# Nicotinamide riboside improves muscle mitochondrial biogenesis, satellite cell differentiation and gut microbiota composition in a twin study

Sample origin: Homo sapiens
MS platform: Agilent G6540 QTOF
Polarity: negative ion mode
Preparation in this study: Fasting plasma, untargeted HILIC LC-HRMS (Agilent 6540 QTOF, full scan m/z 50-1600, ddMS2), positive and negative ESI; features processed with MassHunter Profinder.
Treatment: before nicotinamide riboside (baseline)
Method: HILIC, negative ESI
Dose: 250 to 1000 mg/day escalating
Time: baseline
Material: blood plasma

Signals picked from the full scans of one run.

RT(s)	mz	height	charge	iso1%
101	602.999	1.2e3	-	-
101	629.009	9.6e2	-	-
102	418.992	1.4e3	-	-
102	292.987	1.1e3	-	-
102	304.989	1.1e3	-	-
102	474.998	1.0e3	-	-
102	354.991	1.0e3	-	-
102	212.995	9.4e2	-	-
103	308.038	1.2e3	-	-
103	535.000	1.1e3	-	-
103	421.000	1.1e3	-	-
103	458.997	1.0e3	-	-
103	333.002	9.4e2	-	-
103	693.002	1.1e3	-	-
103	414.997	1.1e3	-	-
103	476.995	1.1e3	-	-
103	256.987	9.6e2	-	-
103	494.990	9.2e2	-	-
103	879.003	9.1e2	-	-
103	832.997	9.0e2	-	-
104	382.997	1.2e3	-	-
104	560.992	1.1e3	-	-
104	530.994	9.8e2	-	-
104	769.006	9.6e2	-	-
104	837.004	9.5e2	-	-
104	712.998	9.4e2	-	-
104	476.279	1.3e3	-	-
104	614.998	1.3e3	-	-
104	550.993	1.2e3	-	-
104	518.998	1.1e3	-	-
104	307.000	1.1e3	-	-
104	360.998	9.2e2	-	-
105	593.001	1.1e3	-	-
105	280.990	9.2e2	-	-
106	524.995	1.2e3	-	-
106	723.000	9.6e2	-	-
106	424.987	1.2e3	-	-
106	611.001	1.0e3	-	-
106	688.999	9.9e2	-	-
107	500.992	1.1e3	-	-
107	506.994	1.1e3	-	-
107	686.999	1.0e3	-	-
107	707.005	9.7e2	-	-
108	332.996	1.3e3	-	-
108	420.994	1.3e3	-	-
108	474.992	1.2e3	-	-
108	532.996	1.2e3	-	-
108	534.993	1.0e3	-	-
108	721.008	9.3e2	-	-
108	902.998	9.3e2	-	-
108	482.995	1.2e3	-	-
108	460.993	1.0e3	-	-
108	765.002	9.2e2	-	-
109	338.992	1.4e3	-	-
109	530.999	1.3e3	-	-
109	619.002	1.3e3	-	-
109	720.999	1.0e3	-	-
109	788.993	1.0e3	-	-
109	242.988	9.9e2	-	-
109	380.998	9.5e2	-	-
109	368.991	1.4e3	-	-
109	334.987	1.3e3	-	-
109	262.992	1.2e3	-	-
110	522.990	1.2e3	-	-
110	428.998	1.2e3	-	-
110	454.997	1.2e3	-	-
111	426.988	1.1e3	-	-
111	300.997	9.7e2	-	-
111	292.990	9.1e2	-	-
111	775.003	9.0e2	-	-
111	630.998	1.3e3	-	-
111	488.993	1.2e3	-	-
111	402.993	1.2e3	-	-
111	646.998	1.1e3	-	-
111	708.999	1.1e3	-	-
111	546.997	1.1e3	-	-
111	674.995	9.3e2	-	-
111	328.991	9.2e2	-	-
111	657.006	9.1e2	-	-
112	302.989	1.2e3	-	-
112	560.998	1.2e3	-	-
112	540.992	1.2e3	-	-
112	346.996	1.1e3	-	-
112	378.995	1.0e3	-	-
112	689.002	9.7e2	-	-
112	352.991	1.0e3	-	-
112	258.997	1.0e3	-	-
112	212.995	1.0e3	-	-
112	819.009	9.9e2	-	-
112	87.009	9.6e2	-	-
113	348.995	1.3e3	-	-
113	426.993	1.2e3	-	-
113	620.996	1.2e3	-	-
113	711.003	1.1e3	-	-
113	536.998	1.1e3	-	-
113	366.995	1.1e3	-	-
113	274.993	1.1e3	-	-
113	494.995	1.0e3	-	-
113	685.004	1.0e3	-	-
113	811.005	9.2e2	-	-
114	504.999	1.3e3	-	-
114	306.999	1.2e3	-	-
114	558.992	1.2e3	-	-
114	767.005	1.0e3	-	-
114	648.996	1.0e3	-	-
114	542.996	9.7e2	-	-
114	859.002	9.2e2	-	-
114	462.994	1.4e3	-	-
114	605.003	1.3e3	-	-
114	562.996	1.3e3	-	-
114	312.992	1.3e3	-	-
114	400.994	1.3e3	-	-
114	316.994	1.2e3	-	-
114	606.999	1.1e3	-	-
114	446.995	1.1e3	-	-
114	566.993	1.1e3	-	-
114	414.998	1.1e3	-	-
114	292.986	1.0e3	-	-
114	119.036	9.6e2	-	-
115	454.993	1.2e3	-	-
115	809.005	1.1e3	-	-
115	715.001	1.1e3	-	-
115	753.001	1.1e3	-	-
115	392.992	1.0e3	-	-
115	757.000	1.0e3	-	-
115	759.000	9.4e2	-	-
115	639.001	1.4e3	-	-
115	637.001	1.4e3	-	-
115	436.996	1.2e3	-	-
115	446.999	1.1e3	-	-
115	799.001	9.9e2	-	-
116	480.997	1.3e3	-	-
116	587.001	1.2e3	-	-
116	498.993	1.1e3	-	-
116	741.005	1.1e3	-	-
116	460.999	9.9e2	-	-
117	534.995	1.2e3	-	-
117	322.994	1.1e3	-	-
117	556.997	1.1e3	-	-
117	486.996	1.3e3	-	-
117	823.004	1.1e3	-	-
117	410.995	1.1e3	-	-
117	650.994	1.0e3	-	-
117	674.997	9.8e2	-	-
118	514.998	1.3e3	-	-
118	442.998	1.1e3	-	-
118	438.989	1.1e3	-	-
118	643.003	1.0e3	-	-
118	935.005	9.3e2	-	-
119	338.993	1.2e3	-	-
119	727.004	1.0e3	-	-
119	314.993	1.0e3	-	-
119	852.999	9.5e2	-	-
119	304.994	9.3e2	-	-
119	420.998	1.2e3	-	-
119	352.989	1.1e3	-	-
119	592.998	1.1e3	-	-
119	380.992	1.1e3	-	-
119	497.002	1.0e3	-	-
120	458.993	1.4e3	-	-
120	382.995	9.4e2	-	-
120	745.000	9.2e2	-	-
120	773.004	9.2e2	-	-
120	406.992	1.4e3	-	-
120	404.997	1.3e3	-	-
120	436.993	1.1e3	-	-
120	386.992	1.1e3	-	-
120	737.001	9.2e2	-	-
121	448.996	1.4e3	-	-
121	384.996	1.2e3	-	-
121	640.996	9.9e2	-	-
121	442.991	9.7e2	-	-
122	295.029	1.4e3	-	-
122	157.037	1.1e3	-	-
122	641.005	1.1e3	-	-
122	226.995	1.0e3	-	-
122	288.995	9.9e2	-	-
122	238.995	9.5e2	-	-
122	615.009	9.4e2	-	-
122	801.000	9.2e2	-	-
122	595.000	1.3e3	-	-
122	354.992	1.1e3	-	-
122	583.001	1.1e3	-	-
122	539.002	1.1e3	-	-
122	330.990	1.1e3	-	-
122	729.003	1.0e3	-	-
122	699.002	9.8e2	-	-
122	789.007	9.2e2	-	-
123	356.993	1.3e3	-	-
123	468.996	1.2e3	-	-
123	679.002	1.2e3	-	-
123	426.989	1.2e3	-	-
123	541.000	1.1e3	-	-
123	829.009	1.0e3	-	-
123	370.997	1.0e3	-	-
123	656.998	9.8e2	-	-
123	652.999	9.6e2	-	-
123	790.993	9.4e2	-	-
123	284.996	1.4e3	-	-
123	340.996	1.2e3	-	-
123	334.993	1.2e3	-	-
123	424.991	1.1e3	-	-
123	691.000	1.1e3	-	-
123	711.002	1.1e3	-	-
123	446.995	1.1e3	-	-
123	925.006	1.0e3	-	-
123	402.995	9.8e2	-	-
124	478.998	1.1e3	-	-
124	738.999	1.0e3	-	-
124	448.989	9.7e2	-	-
124	805.004	9.5e2	-	-
125	596.997	1.1e3	-	-
125	634.997	9.9e2	-	-
125	777.002	9.5e2	-	-
125	400.992	1.4e3	-	-
125	462.997	1.2e3	-	-
125	414.992	1.2e3	-	-
125	420.993	1.1e3	-	-
125	692.998	1.1e3	-	-
125	684.996	1.0e3	-	-
126	344.984	1.3e3	-	-
126	478.994	1.2e3	-	-
126	499.001	1.1e3	-	-
126	667.001	9.5e2	-	-
126	386.989	1.1e3	-	-
126	259.001	1.1e3	-	-
126	508.996	1.1e3	-	-
126	765.003	1.0e3	-	-
126	716.999	9.4e2	-	-
127	486.994	1.2e3	-	-
127	250.993	1.1e3	-	-
127	713.001	1.1e3	-	-
127	869.007	1.1e3	-	-
127	230.988	1.1e3	-	-
127	402.999	1.0e3	-	-
127	901.015	9.4e2	-	-
128	455.000	1.3e3	-	-
128	538.992	1.1e3	-	-
128	664.999	1.1e3	-	-
128	569.001	1.1e3	-	-
128	540.991	1.0e3	-	-
128	312.989	1.0e3	-	-
128	404.991	1.2e3	-	-
128	444.984	1.1e3	-	-
128	760.996	1.1e3	-	-
128	533.002	1.0e3	-	-
128	547.003	1.0e3	-	-
128	252.991	9.9e2	-	-
128	975.013	9.8e2	-	-
128	725.003	9.7e2	-	-
128	845.002	9.2e2	-	-
129	564.997	1.2e3	-	-
129	586.996	1.1e3	-	-
129	697.000	1.0e3	-	-
129	342.988	1.0e3	-	-
129	602.993	1.0e3	-	-
129	841.005	9.9e2	-	-
129	316.992	9.6e2	-	-
130	340.994	1.3e3	-	-
130	660.995	1.0e3	-	-
130	657.005	1.0e3	-	-
130	688.997	1.0e3	-	-
130	530.991	9.9e2	-	-
130	668.994	9.8e2	-	-
130	302.992	9.4e2	-	-
130	747.006	9.2e2	-	-
130	578.997	1.1e3	-	-
130	412.989	1.1e3	-	-
130	627.002	1.0e3	-	-
130	513.002	1.0e3	-	-
130	306.997	9.9e2	-	-
130	304.991	9.6e2	-	-
131	584.997	1.2e3	-	-
131	388.991	1.1e3	-	-
131	320.997	1.1e3	-	-
131	516.990	9.4e2	-	-
131	502.996	1.3e3	-	-
131	719.001	1.1e3	-	-
131	597.001	1.1e3	-	-
131	598.997	1.1e3	-	-
131	373.001	9.6e2	-	-
131	624.992	9.3e2	-	-
132	542.998	1.1e3	-	-
132	625.001	1.0e3	-	-
132	426.995	1.0e3	-	-
132	92.007	9.3e2	-	-
133	378.997	1.3e3	-	-
133	380.994	1.2e3	-	-
133	420.997	1.2e3	-	-
133	444.993	1.1e3	-	-
133	583.001	1.1e3	-	-
133	296.998	1.1e3	-	-
133	274.990	1.1e3	-	-
133	474.993	1.1e3	-	-
133	648.994	1.1e3	-	-
133	704.999	1.0e3	-	-
133	827.008	9.4e2	-	-
133	538.999	1.2e3	-	-
133	532.994	1.2e3	-	-
133	338.992	1.2e3	-	-
133	681.000	1.2e3	-	-
133	352.990	1.1e3	-	-
133	737.005	1.0e3	-	-
133	330.995	9.6e2	-	-
133	286.987	9.6e2	-	-
133	843.006	9.3e2	-	-
134	484.995	1.4e3	-	-
134	549.000	1.4e3	-	-
134	436.995	1.4e3	-	-
134	438.996	1.3e3	-	-
134	508.990	1.1e3	-	-
134	448.994	1.0e3	-	-
134	932.997	1.0e3	-	-
134	647.004	9.4e2	-	-
134	382.998	1.2e3	-	-
134	280.990	1.2e3	-	-
134	256.987	1.1e3	-	-
134	482.997	1.1e3	-	-
134	228.994	1.0e3	-	-
134	751.004	9.5e2	-	-
135	394.991	1.2e3	-	-
135	344.991	1.2e3	-	-
135	500.995	1.2e3	-	-
135	240.994	1.1e3	-	-
135	362.993	1.1e3	-	-
135	714.998	1.0e3	1	50
135	430.991	9.6e2	-	-
135	332.999	9.4e2	-	-
136	336.990	1.4e3	-	-
136	354.987	1.1e3	-	-
136	470.995	1.4e3	-	-
136	434.995	1.2e3	-	-
136	669.004	1.2e3	-	-
136	388.996	1.2e3	-	-
136	322.995	1.1e3	-	-
136	498.994	1.1e3	-	-
136	746.997	1.0e3	-	-
136	829.014	9.2e2	-	-
137	563.002	1.2e3	-	-
137	340.992	1.0e3	-	-
137	762.998	9.7e2	-	-
137	582.994	9.6e2	-	-
138	302.990	1.2e3	-	-
138	510.995	1.1e3	-	-
138	396.997	1.0e3	-	-
138	656.996	1.0e3	-	-
139	613.001	1.2e3	-	-
139	506.992	1.1e3	-	-
139	476.993	1.1e3	-	-
139	486.999	1.0e3	-	-
139	356.991	1.4e3	-	-
139	516.995	1.2e3	-	-
139	566.997	1.2e3	-	-
139	580.999	1.1e3	-	-
139	643.000	1.0e3	-	-
139	732.996	9.9e2	-	-
140	536.998	1.2e3	-	-
140	334.987	1.2e3	-	-
140	716.999	1.1e3	-	-
140	500.993	1.0e3	-	-
141	552.996	1.2e3	-	-
141	524.994	9.9e2	-	-
141	826.985	9.9e2	-	-
141	634.994	9.7e2	-	-
141	771.010	9.3e2	-	-
141	488.996	1.3e3	-	-
141	670.996	1.1e3	-	-
141	388.989	1.1e3	-	-
141	658.998	1.0e3	-	-
141	340.999	1.0e3	-	-
142	494.996	1.2e3	-	-
142	400.996	1.2e3	-	-
142	404.998	1.1e3	-	-
142	587.004	1.3e3	-	-
142	651.001	1.2e3	-	-
142	478.989	1.0e3	-	-
142	576.990	9.7e2	-	-
143	183.016	1.5e3	-	-
143	588.993	9.8e2	-	-
143	292.987	9.5e2	-	-
143	278.988	9.4e2	-	-
143	795.001	9.3e2	-	-
144	462.993	9.7e2	-	-
144	528.997	9.3e2	-	-
144	386.992	1.1e3	-	-
144	424.993	1.0e3	-	-
144	228.991	9.3e2	-	-
145	274.992	1.3e3	-	-
145	464.998	1.3e3	-	-
145	540.998	1.0e3	1	44
145	907.000	9.2e2	-	-
145	382.997	1.2e3	-	-
145	635.000	1.0e3	-	-
145	246.999	9.4e2	-	-
145	380.995	9.4e2	-	-
146	492.998	1.3e3	-	-
146	652.997	9.5e2	-	-
146	829.000	9.4e2	-	-
146	683.005	9.1e2	-	-
147	118.993	1.1e3	-	-
